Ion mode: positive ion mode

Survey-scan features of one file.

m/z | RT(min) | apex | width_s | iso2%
365.137 | 6.14 | 2.5e3 | 2 | -
454.294 | 6.15 | 7.9e3 | 4 | -
570.354 | 6.15 | 7.8e3 | 3 | -
313.273 | 6.15 | 6.7e3 | 3 | -
376.328 | 6.15 | 2.4e3 | 3 | -
466.325 | 6.15 | 2.1e3 | 4 | -
256.954 | 6.15 | 2.9e3 | 4 | -
217.101 | 6.15 | 2.9e3 | 3 | -
286.310 | 6.15 | 2.4e3 | 4 | -
304.655 | 6.15 | 2.4e3 | 4 | -
258.133 | 6.16 | 2.4e3 | 5 | -
462.295 | 6.16 | 8.4e3 | 4 | -
301.634 | 6.16 | 4.9e3 | 3 | -
546.357 | 6.16 | 3.2e3 | 3 | -
318.119 | 6.16 | 2.3e3 | 3 | -
184.073 | 6.17 | 1.2e4 | 2 | -
276.650 | 6.17 | 6.6e3 | 3 | -
240.099 | 6.17 | 5.4e3 | 4 | -
534.295 | 6.17 | 4.9e3 | 3 | -
336.219 | 6.17 | 4.5e3 | 4 | -
515.312 | 6.17 | 4.5e3 | 3 | -
318.621 | 6.17 | 2.6e3 | 3 | -
597.278 | 6.17 | 9.2e3 | 2 | -
564.315 | 6.17 | 4.4e3 | 3 | 21
459.247 | 6.17 | 3.0e3 | 3 | -
258.130 | 6.17 | 2.4e3 | 2 | -
340.319 | 6.18 | 4.6e3 | 4 | -
291.232 | 6.18 | 2.3e3 | 4 | -
234.040 | 6.20 | 2.5e3 | 12 | -
337.276 | 6.20 | 3.1e3 | 5 | -
184.002 | 6.21 | 8.8e3 | 5 | -
301.075 | 6.21 | 3.7e3 | 49 | -
225.908 | 6.21 | 3.3e3 | 3 | -
370.356 | 6.21 | 3.0e3 | 20 | -
255.942 | 6.22 | 1.4e4 | 3 | -
480.307 | 6.22 | 7.4e3 | 5 | -
339.288 | 6.22 | 6.2e3 | 6 | -
125.086 | 6.22 | 3.0e3 | 27 | -
413.271 | 6.23 | 2.2e3 | 16 | -
217.107 | 6.23 | 3.6e3 | 3 | -
787.603 | 6.23 | 2.3e3 | 20 | -
762.593 | 6.23 | 2.1e3 | 13 | -
255.945 | 6.24 | 1.3e4 | 8 | -
359.187 | 6.24 | 3.9e3 | 3 | -
225.914 | 6.24 | 3.3e3 | 3 | -
332.328 | 6.24 | 2.6e3 | 3 | -
796.539 | 6.24 | 1.2e4 | 3 | 11
332.333 | 6.24 | 2.4e3 | 4 | -
400.270 | 6.25 | 2.9e3 | 11 | -
344.874 | 6.25 | 2.8e3 | 6 | -
327.230 | 6.26 | 3.1e3 | 2 | -
757.468 | 6.26 | 8.8e3 | 3 | -
292.656 | 6.26 | 8.3e3 | 2 | -
256.954 | 6.26 | 2.9e3 | 3 | -
253.232 | 6.26 | 2.2e3 | 3 | -
630.303 | 6.26 | 2.1e3 | 3 | -
297.261 | 6.27 | 3.8e3 | 2 | -
327.234 | 6.27 | 3.4e3 | 4 | -
401.285 | 6.27 | 2.7e3 | 4 | -
255.628 | 6.27 | 2.9e3 | 2 | -
436.281 | 6.28 | 1.2e4 | 3 | -
336.309 | 6.28 | 1.1e4 | 3 | -
492.239 | 6.28 | 1.0e4 | 3 | -
151.096 | 6.28 | 6.6e3 | 3 | -
329.207 | 6.28 | 5.7e3 | 3 | -
449.198 | 6.28 | 5.6e3 | 3 | -
380.333 | 6.28 | 5.1e3 | 3 | -
691.460 | 6.28 | 3.3e3 | 4 | -
729.418 | 6.28 | 3.2e3 | 4 | -
538.240 | 6.28 | 2.6e3 | 3 | -
316.231 | 6.28 | 2.5e3 | 5 | -
490.223 | 6.28 | 2.2e3 | 4 | -
165.106 | 6.28 | 2.2e3 | 2 | -
246.623 | 6.28 | 1.1e4 | 3 | -
375.203 | 6.28 | 3.5e3 | 4 | -
352.306 | 6.28 | 3.3e3 | 2 | -
568.335 | 6.29 | 4.0e3 | 4 | -
258.130 | 6.29 | 2.8e3 | 3 | -
692.490 | 6.29 | 2.5e3 | 4 | -
494.289 | 6.29 | 1.3e4 | 3 | -
513.263 | 6.29 | 3.2e3 | 3 | -
664.725 | 6.29 | 3.0e3 | 3 | -
486.298 | 6.29 | 2.1e3 | 2 | -
647.436 | 6.30 | 8.0e3 | 4 | -
665.260 | 6.30 | 6.3e3 | 2 | -
604.300 | 6.30 | 5.3e3 | 4 | -
987.566 | 6.30 | 2.9e3 | 2 | -
318.614 | 6.31 | 8.6e3 | 2 | -
318.118 | 6.31 | 7.9e3 | 5 | -
685.390 | 6.31 | 5.0e3 | 4 | -
297.149 | 6.31 | 4.7e3 | 4 | -
566.301 | 6.31 | 4.7e3 | 2 | -
570.263 | 6.31 | 4.4e3 | 4 | -
482.735 | 6.31 | 4.1e3 | 3 | -
326.110 | 6.31 | 3.2e3 | 4 | -
327.121 | 6.31 | 3.2e3 | 5 | -
311.620 | 6.31 | 3.0e3 | 4 | -
564.772 | 6.31 | 2.8e3 | 3 | -
540.313 | 6.31 | 2.7e3 | 3 | -
291.618 | 6.31 | 2.7e3 | 3 | -
148.532 | 6.31 | 2.6e3 | 4 | -
796.971 | 6.31 | 2.3e3 | 2 | -
317.609 | 6.31 | 2.3e3 | 4 | -
600.266 | 6.31 | 2.3e3 | 3 | -
159.946 | 6.31 | 2.2e3 | 4 | -
343.193 | 6.31 | 2.1e3 | 2 | -
765.979 | 6.31 | 1.3e4 | 3 | -
557.797 | 6.31 | 1.1e4 | 3 | -
524.297 | 6.31 | 1.1e4 | 3 | -
498.091 | 6.31 | 1.0e4 | 2 | -
269.643 | 6.31 | 8.8e3 | 4 | -
586.305 | 6.31 | 8.8e3 | 4 | -
599.439 | 6.31 | 8.3e3 | 2 | -
177.957 | 6.31 | 8.3e3 | 4 | -
259.658 | 6.31 | 8.0e3 | 4 | -
797.474 | 6.31 | 7.3e3 | 3 | -
534.789 | 6.31 | 7.1e3 | 3 | -
805.465 | 6.31 | 6.9e3 | 3 | -
595.258 | 6.31 | 6.4e3 | 3 | -
267.943 | 6.31 | 6.3e3 | 3 | -
754.987 | 6.31 | 6.3e3 | 3 | -
277.665 | 6.31 | 6.2e3 | 3 | -
258.643 | 6.31 | 6.2e3 | 4 | -
641.364 | 6.31 | 6.0e3 | 5 | -
619.262 | 6.31 | 5.4e3 | 4 | -
502.008 | 6.31 | 5.1e3 | 2 | -
450.361 | 6.31 | 4.7e3 | 3 | -
525.296 | 6.31 | 4.7e3 | 3 | -
522.796 | 6.31 | 4.3e3 | 3 | -
515.547 | 6.31 | 4.3e3 | 2 | -
543.272 | 6.31 | 4.1e3 | 3 | -
788.983 | 6.31 | 4.0e3 | 2 | -
997.675 | 6.31 | 3.8e3 | 2 | -
351.200 | 6.31 | 3.7e3 | 3 | -
319.607 | 6.31 | 3.5e3 | 4 | -
296.624 | 6.31 | 3.3e3 | 5 | -
552.261 | 6.31 | 2.6e3 | 3 | -
298.144 | 6.31 | 2.4e3 | 4 | -
682.252 | 6.31 | 2.4e3 | 3 | -
140.543 | 6.31 | 2.3e3 | 4 | -
356.527 | 6.32 | 1.2e4 | 3 | -
289.177 | 6.32 | 1.1e4 | 4 | -
602.274 | 6.32 | 1.0e4 | 4 | -
318.619 | 6.32 | 8.8e3 | 5 | -
565.784 | 6.32 | 7.6e3 | 3 | -
374.189 | 6.32 | 6.9e3 | 4 | -
557.289 | 6.32 | 5.9e3 | 3 | -
105.109 | 6.32 | 5.1e3 | 6 | -
342.334 | 6.32 | 4.1e3 | 3 | -
681.234 | 6.32 | 2.9e3 | 5 | -
290.176 | 6.32 | 2.7e3 | 4 | -
296.056 | 6.32 | 2.2e3 | 4 | -
603.412 | 6.32 | 7.9e3 | 4 | -
620.690 | 6.32 | 6.1e3 | 3 | -
665.256 | 6.32 | 5.7e3 | 3 | -
664.243 | 6.32 | 5.1e3 | 5 | -
304.607 | 6.32 | 2.8e3 | 4 | -
618.246 | 6.33 | 5.8e3 | 4 | -
321.183 | 6.33 | 2.3e3 | 5 | -
559.383 | 6.34 | 1.3e4 | 4 | -
576.655 | 6.34 | 1.1e4 | 3 | -
528.320 | 6.34 | 6.9e3 | 3 | -
604.433 | 6.34 | 4.3e3 | 3 | -
504.344 | 6.34 | 2.4e3 | 7 | -
521.786 | 6.35 | 2.2e3 | 3 | -
365.135 | 6.35 | 1.1e4 | 9 | -
560.413 | 6.35 | 6.4e3 | 3 | -
532.618 | 6.36 | 1.1e4 | 3 | -
473.265 | 6.36 | 9.4e3 | 5 | -
531.266 | 6.36 | 5.1e3 | 5 | -
606.306 | 6.36 | 4.2e3 | 4 | -
399.250 | 6.36 | 1.0e4 | 4 | -
337.272 | 6.36 | 8.5e3 | 5 | -
553.313 | 6.36 | 7.9e3 | 4 | -
509.287 | 6.36 | 7.8e3 | 4 | -
546.359 | 6.36 | 3.3e3 | 6 | -
554.309 | 6.36 | 2.2e3 | 3 | -
547.233 | 6.37 | 6.2e3 | 4 | -
488.583 | 6.37 | 5.2e3 | 3 | -
437.199 | 6.37 | 3.7e3 | 6 | -
233.190 | 6.37 | 2.6e3 | 6 | -
255.144 | 6.37 | 2.4e3 | 3 | -
517.393 | 6.37 | 2.3e3 | 4 | -
359.203 | 6.37 | 2.1e3 | 3 | -
472.359 | 6.37 | 1.4e4 | 5 | -
435.308 | 6.37 | 5.2e3 | 4 | -
787.603 | 6.37 | 2.7e3 | 7 | -
428.332 | 6.38 | 1.2e4 | 5 | -
315.181 | 6.38 | 4.2e3 | 2 | -
121.064 | 6.38 | 2.2e3 | 5 | -
271.154 | 6.38 | 8.4e3 | 4 | -
400.546 | 6.38 | 6.3e3 | 3 | -
465.259 | 6.38 | 6.2e3 | 5 | -
377.209 | 6.38 | 4.3e3 | 4 | -
405.466 | 6.38 | 4.0e3 | 3 | -
217.104 | 6.38 | 3.8e3 | 2 | -
356.278 | 6.39 | 5.1e3 | 5 | -
227.127 | 6.39 | 3.4e3 | 5 | -
290.945 | 6.39 | 2.6e3 | 33 | -
168.023 | 6.39 | 2.3e3 | 28 | -
277.216 | 6.40 | 4.7e3 | 3 | -
463.262 | 6.40 | 2.3e3 | 4 | -
255.942 | 6.40 | 1.2e4 | 7 | -
327.247 | 6.40 | 3.2e3 | 7 | -
256.951 | 6.40 | 2.8e3 | 7 | -
176.553 | 6.41 | 2.4e3 | 41 | -
184.002 | 6.42 | 8.2e3 | 41 | -
316.231 | 6.42 | 3.2e3 | 4 | -
256.954 | 6.42 | 3.0e3 | 5 | -
225.911 | 6.43 | 4.2e3 | 8 | -
282.907 | 6.43 | 3.7e3 | 3 | -
217.104 | 6.43 | 3.7e3 | 1 | -
305.246 | 6.44 | 2.5e3 | 5 | -
502.287 | 6.44 | 5.2e3 | 3 | -
475.213 | 6.44 | 3.7e3 | 5 | -
284.330 | 6.45 | 6.6e3 | 2 | -
259.631 | 6.45 | 5.2e3 | 1 | -
125.086 | 6.45 | 3.5e3 | 9 | -
470.381 | 6.45 | 2.3e3 | 4 | -
502.292 | 6.45 | 4.9e3 | 3 | -
462.293 | 6.45 | 3.4e3 | 5 | -
475.409 | 6.46 | 2.9e3 | 3 | -
309.629 | 6.46 | 2.3e3 | 5 | -
272.666 | 6.46 | 1.3e4 | 4 | -
289.658 | 6.46 | 1.0e4 | 5 | -
331.126 | 6.46 | 4.2e3 | 5 | -
315.148 | 6.46 | 3.6e3 | 3 | -
691.273 | 6.46 | 2.2e3 | 5 | -
623.296 | 6.47 | 1.4e4 | 4 | -
629.310 | 6.47 | 1.1e4 | 3 | -
590.327 | 6.47 | 7.2e3 | 4 | 22
522.888 | 6.47 | 6.4e3 | 2 | -
518.269 | 6.47 | 5.1e3 | 3 | -
628.289 | 6.47 | 3.6e3 | 4 | -
282.652 | 6.47 | 3.3e3 | 4 | -
229.142 | 6.47 | 3.1e3 | 3 | -
725.554 | 6.47 | 3.0e3 | 9 | -
644.259 | 6.47 | 3.0e3 | 3 | -
491.310 | 6.47 | 3.0e3 | 3 | -
645.275 | 6.47 | 2.6e3 | 3 | -
504.342 | 6.47 | 1.3e4 | 4 | -
544.574 | 6.47 | 1.0e4 | 2 | -
314.642 | 6.47 | 7.6e3 | 4 | -
528.362 | 6.47 | 5.9e3 | 3 | -
506.271 | 6.47 | 4.8e3 | 4 | -
474.226 | 6.47 | 4.2e3 | 2 | -
331.625 | 6.47 | 4.1e3 | 4 | -
177.957 | 6.47 | 3.7e3 | 5 | -
552.315 | 6.47 | 3.4e3 | 3 | -
258.133 | 6.47 | 3.1e3 | 3 | -
612.322 | 6.47 | 3.1e3 | 3 | -
510.287 | 6.47 | 2.7e3 | 2 | -
591.331 | 6.47 | 2.5e3 | 4 | -
997.586 | 6.47 | 2.3e3 | 3 | -
780.546 | 6.47 | 2.2e3 | 6 | -
266.284 | 6.48 | 8.5e3 | 4 | -
456.217 | 6.48 | 6.2e3 | 4 | -
457.268 | 6.48 | 4.2e3 | 3 | -
539.238 | 6.48 | 4.1e3 | 4 | -
225.908 | 6.48 | 3.6e3 | 3 | -
417.233 | 6.48 | 3.3e3 | 4 | -
258.130 | 6.48 | 3.3e3 | 6 | -
420.287 | 6.48 | 3.1e3 | 3 | -
247.630 | 6.48 | 2.9e3 | 5 | -
290.639 | 6.48 | 2.4e3 | 4 | -
482.357 | 6.48 | 1.0e4 | 4 | -
257.598 | 6.48 | 4.2e3 | 3 | -
448.340 | 6.48 | 3.6e3 | 3 | -
323.636 | 6.48 | 2.2e3 | 5 | -
259.651 | 6.49 | 1.0e4 | 3 | -
260.658 | 6.49 | 2.4e3 | 3 | -
502.325 | 6.49 | 1.3e4 | 3 | -
669.415 | 6.50 | 3.2e3 | 18 | -
428.339 | 6.50 | 4.3e3 | 4 | -
564.298 | 6.50 | 3.2e3 | 4 | -
198.940 | 6.51 | 1.1e4 | 18 | -
318.878 | 6.51 | 9.7e3 | 2 | -
101.950 | 6.51 | 9.5e3 | 2 | -
338.346 | 6.51 | 7.5e3 | 3 | -
280.099 | 6.51 | 7.0e3 | 2 | -
151.035 | 6.51 | 6.3e3 | 20 | -
77.038 | 6.51 | 3.3e3 | 1 | -
100.112 | 6.51 | 3.1e3 | 1 | -
229.139 | 6.52 | 2.7e3 | 4 | -
572.371 | 6.52 | 9.3e3 | 3 | -
548.370 | 6.52 | 3.3e3 | 4 | -
363.319 | 6.53 | 3.4e3 | 4 | -
305.661 | 6.53 | 2.5e3 | 2 | -
413.271 | 6.53 | 2.7e3 | 6 | -
300.991 | 6.54 | 7.1e3 | 5 | 13
261.130 | 6.54 | 2.7e3 | 3 | -
259.153 | 6.54 | 2.6e3 | 4 | -
406.269 | 6.55 | 8.0e3 | 3 | -
301.140 | 6.55 | 6.1e3 | 5 | -
399.176 | 6.55 | 5.7e3 | 3 | -
182.961 | 6.55 | 2.3e3 | 38 | -
355.070 | 6.56 | 3.8e3 | 3 | -
732.560 | 6.56 | 2.5e3 | 2 | -
255.945 | 6.57 | 1.2e4 | 10 | -
371.098 | 6.57 | 4.1e3 | 3 | -
274.656 | 6.57 | 4.0e3 | 5 | -
784.584 | 6.57 | 2.7e3 | 4 | -
273.914 | 6.57 | 3.2e3 | 3 | -
217.104 | 6.58 | 4.5e3 | 7 | -
384.307 | 6.59 | 2.1e3 | 4 | -
452.373 | 6.60 | 1.1e4 | 3 | 7
282.907 | 6.61 | 3.9e3 | 11 | -
282.903 | 6.61 | 3.2e3 | 2 | -
824.535 | 6.61 | 2.7e3 | 4 | -
326.378 | 6.61 | 2.4e3 | 3 | -
165.046 | 6.61 | 2.4e3 | 41 | -
486.294 | 6.62 | 7.6e3 | 4 | -
459.219 | 6.62 | 5.7e3 | 4 | -
502.262 | 6.63 | 5.3e3 | 4 | -
273.914 | 6.63 | 3.1e3 | 4 | -
508.374 | 6.63 | 4.7e3 | 3 | -
414.359 | 6.64 | 7.1e3 | 3 | -
780.510 | 6.64 | 5.2e3 | 3 | -
570.353 | 6.64 | 4.2e3 | 3 | -
632.328 | 6.64 | 2.4e3 | 3 | -
506.361 | 6.64 | 1.0e4 | 4 | -
293.662 | 6.64 | 9.3e3 | 3 | -
440.411 | 6.64 | 4.4e3 | 3 | -
854.582 | 6.64 | 2.1e3 | 4 | -
255.942 | 6.65 | 1.0e4 | 3 | -
257.975 | 6.65 | 2.5e3 | 30 | -
468.307 | 6.66 | 5.8e3 | 3 | -
229.142 | 6.66 | 3.1e3 | 3 | -
297.240 | 6.66 | 4.1e3 | 5 | -
810.559 | 6.66 | 3.8e3 | 4 | -
256.954 | 6.66 | 2.8e3 | 11 | -
736.486 | 6.67 | 6.3e3 | 3 | 12
218.151 | 6.67 | 3.0e3 | 28 | -
343.285 | 6.67 | 2.9e3 | 3 | -
261.130 | 6.67 | 2.7e3 | 3 | -
736.480 | 6.67 | 6.4e3 | 4 | 11
594.310 | 6.67 | 4.1e3 | 3 | -
275.155 | 6.67 | 3.0e3 | 3 | -
428.339 | 6.67 | 2.7e3 | 5 | -
255.945 | 6.68 | 9.1e3 | 2 | -
766.525 | 6.68 | 6.4e3 | 4 | -
309.276 | 6.68 | 5.5e3 | 4 | -
273.917 | 6.68 | 3.0e3 | 3 | -
331.261 | 6.68 | 2.3e3 | 4 | -
272.936 | 6.69 | 5.5e3 | 4 | -
790.551 | 6.69 | 2.4e3 | 8 | -
256.954 | 6.69 | 2.5e3 | 3 | -
722.504 | 6.70 | 1.0e4 | 4 | 16
343.225 | 6.70 | 7.0e3 | 4 | -
366.320 | 6.70 | 2.6e3 | 4 | -
692.458 | 6.70 | 6.7e3 | 4 | -
394.350 | 6.70 | 4.6e3 | 4 | -
389.219 | 6.70 | 3.3e3 | 4 | -
345.194 | 6.70 | 2.4e3 | 3 | -
124.957 | 6.70 | 2.2e3 | 26 | -
151.096 | 6.71 | 7.1e3 | 3 | -
311.277 | 6.71 | 3.6e3 | 2 | -
502.257 | 6.71 | 3.4e3 | 5 | -
229.139 | 6.71 | 3.2e3 | 2 | -
267.250 | 6.71 | 2.5e3 | 4 | -
228.233 | 6.72 | 7.3e3 | 4 | -
251.632 | 6.72 | 4.3e3 | 4 | -
466.322 | 6.72 | 2.1e3 | 5 | -
678.477 | 6.72 | 1.3e4 | 4 | 7
251.636 | 6.72 | 4.4e3 | 3 | -
150.102 | 6.72 | 2.6e3 | 19 | -
683.431 | 6.72 | 2.4e3 | 5 | -
124.959 | 6.73 | 2.3e3 | 8 | -
255.942 | 6.74 | 9.1e3 | 9 | -
648.431 | 6.74 | 5.6e3 | 4 | -
609.341 | 6.74 | 3.0e3 | 4 | -
542.443 | 6.74 | 3.1e3 | 3 | -
474.294 | 6.74 | 2.2e3 | 5 | -
634.450 | 6.75 | 1.4e4 | 4 | 8
639.406 | 6.75 | 2.7e3 | 4 | -
256.951 | 6.76 | 2.6e3 | 3 | -
790.559 | 6.76 | 2.1e3 | 7 | -
604.405 | 6.77 | 4.4e3 | 4 | -
595.380 | 6.77 | 3.1e3 | 4 | -
426.356 | 6.77 | 2.3e3 | 4 | -
591.424 | 6.77 | 4.1e3 | 3 | -
82.019 | 6.77 | 2.5e3 | 3 | -
261.127 | 6.78 | 3.3e3 | 10 | -
82.015 | 6.78 | 2.9e3 | 34 | -
256.954 | 6.78 | 2.4e3 | 3 | -
546.398 | 6.78 | 1.2e4 | 4 | 13
261.130 | 6.78 | 3.2e3 | 8 | -
677.338 | 6.79 | 4.8e3 | 3 | -
551.354 | 6.79 | 3.5e3 | 5 | -
282.903 | 6.79 | 3.4e3 | 6 | -
313.274 | 6.79 | 4.2e3 | 7 | -
490.331 | 6.80 | 7.5e3 | 3 | -
507.331 | 6.80 | 4.7e3 | 4 | -
523.232 | 6.80 | 3.3e3 | 6 | -
507.326 | 6.80 | 4.9e3 | 3 | -
502.374 | 6.81 | 7.3e3 | 5 | -
560.381 | 6.81 | 4.4e3 | 4 | -
428.332 | 6.81 | 3.2e3 | 14 | -
536.371 | 6.81 | 2.7e3 | 5 | -
226.157 | 6.81 | 2.3e3 | 3 | -
